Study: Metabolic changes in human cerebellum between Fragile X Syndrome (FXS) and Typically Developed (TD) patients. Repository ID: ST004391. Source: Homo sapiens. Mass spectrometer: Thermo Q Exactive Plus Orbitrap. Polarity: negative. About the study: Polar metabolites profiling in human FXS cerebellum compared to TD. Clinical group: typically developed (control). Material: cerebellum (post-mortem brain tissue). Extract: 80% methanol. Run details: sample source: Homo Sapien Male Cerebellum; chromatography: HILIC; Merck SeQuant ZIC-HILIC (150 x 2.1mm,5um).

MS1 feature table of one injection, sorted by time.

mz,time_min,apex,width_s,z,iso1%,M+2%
111.008,11.28,2.2e4,25,-,-,-
116.923,11.30,3.6e4,13,-,-,-
74.992,11.30,3.4e4,13,-,-,-
122.032,11.33,2.9e4,83,-,-,-
200.173,11.33,2.9e4,41,-,-,-
152.071,11.33,2.3e4,20,-,-,-
183.138,11.33,2.1e4,6,-,-,-
625.187,11.33,3.4e4,13,-,-,-
145.051,11.35,2.1e5,7,-,-,-
84.008,11.35,1.8e5,51,-,-,-
131.081,11.35,1.6e5,6,-,-,-
136.050,11.35,1.3e5,4,-,-,-
122.035,11.35,1.1e5,4,-,-,-
131.035,11.35,1.1e5,6,-,-,-
150.066,11.35,9.1e4,6,-,-,-
130.040,11.35,7.0e4,6,-,-,-
189.077,11.35,6.3e4,4,-,-,-
175.062,11.35,6.3e4,6,-,-,-
105.045,11.35,6.2e4,6,-,-,-
162.066,11.35,5.6e4,4,-,-,-
107.043,11.35,5.4e4,4,-,-,-
124.050,11.35,5.3e4,4,-,-,-
177.077,11.35,4.6e4,4,-,-,-
110.024,11.35,3.5e4,26,-,-,-
198.078,11.35,3.4e4,9,-,-,-
201.113,11.35,2.6e4,32,-,-,-
302.022,11.35,2.5e4,4,-,-,-
228.089,11.35,2.2e4,4,-,-,-
225.089,11.35,2.2e4,3,-,-,-
174.917,11.37,2.7e4,7,-,-,-
116.923,11.40,3.6e4,19,-,-,-
188.939,11.40,2.5e4,9,-,-,-
179.056,11.40,2.1e4,10,-,-,-
101.060,11.42,1.4e5,13,-,-,-
99.044,11.42,2.6e4,15,-,-,-
92.928,11.45,1.7e5,127,-,-,-
168.049,11.45,3.1e4,150,-,-,-
205.035,11.45,2.3e4,13,-,-,-
191.019,11.47,4.8e4,52,-,-,-
284.979,11.47,2.9e4,12,-,-,-
132.085,11.47,2.5e4,15,-,-,-
115.039,11.50,1.8e5,10,1,8,-
100.984,11.50,1.7e5,115,-,-,-
148.051,11.50,1.6e5,7,-,-,-
163.062,11.50,1.4e5,7,-,-,-
98.023,11.50,1.4e5,44,-,-,-
121.051,11.50,1.1e5,6,-,-,-
134.035,11.50,1.1e5,6,-,-,-
91.029,11.50,9.9e4,6,-,-,-
92.024,11.50,9.1e4,6,-,-,-
120.056,11.50,9.1e4,7,-,-,-
186.078,11.50,8.4e4,6,-,-,-
82.028,11.50,8.0e4,6,-,-,-
157.051,11.50,8.0e4,9,-,-,-
105.045,11.50,6.9e4,6,-,-,-
110.035,11.50,6.6e4,6,-,-,-
149.046,11.50,6.4e4,6,-,-,-
95.024,11.50,6.2e4,9,-,-,-
108.019,11.50,5.8e4,6,-,-,-
189.077,11.50,5.3e4,6,-,-,-
116.079,11.50,5.2e4,315,-,-,-
205.012,11.50,5.0e4,17,-,-,-
111.055,11.50,4.9e4,6,-,-,-
138.066,11.50,4.2e4,6,-,-,-
164.115,11.50,3.7e4,277,-,-,-
164.046,11.50,3.7e4,6,-,-,-
225.089,11.50,2.9e4,4,-,-,-
127.050,11.50,2.5e4,7,-,-,-
179.056,11.50,2.4e4,6,-,-,-
216.060,11.50,2.3e4,15,-,-,-
207.008,11.50,2.2e4,16,-,-,-
249.003,11.50,3.6e4,16,-,-,-
131.035,11.52,6.6e4,12,-,-,-
171.074,11.52,3.2e4,13,-,-,-
111.044,11.52,2.9e4,132,-,-,-
251.041,11.52,2.8e4,16,-,-,-
164.954,11.52,2.3e4,26,-,-,-
285.155,11.52,2.3e4,9,-,-,-
167.070,11.52,2.1e4,13,-,-,-
182.931,11.54,3.0e4,41,-,-,-
100.932,11.54,2.9e4,13,-,-,-
270.985,11.54,2.9e4,17,-,-,-
214.898,11.54,2.7e4,12,-,-,-
183.138,11.54,2.4e4,58,-,-,-
96.976,11.54,2.3e4,16,-,-,-
306.962,11.54,2.2e4,16,-,-,-
97.028,11.57,3.8e4,23,-,-,-
219.991,11.57,2.8e4,19,-,-,-
115.039,11.62,1.6e5,7,-,-,-
136.891,11.62,9.4e4,150,-,-,-
170.996,11.62,3.5e4,31,-,-,-
152.923,11.62,3.2e4,38,-,-,-
107.049,11.62,2.2e4,26,-,-,-
78.958,11.69,1.1e5,9,-,-,-
116.923,11.69,3.1e4,10,-,-,-
138.940,11.69,2.8e4,108,-,-,-
214.908,11.69,2.3e4,35,-,-,-
146.045,11.74,2.4e4,13,-,-,-
115.039,11.76,1.6e5,6,-,-,-
202.890,11.76,2.7e4,83,-,-,-
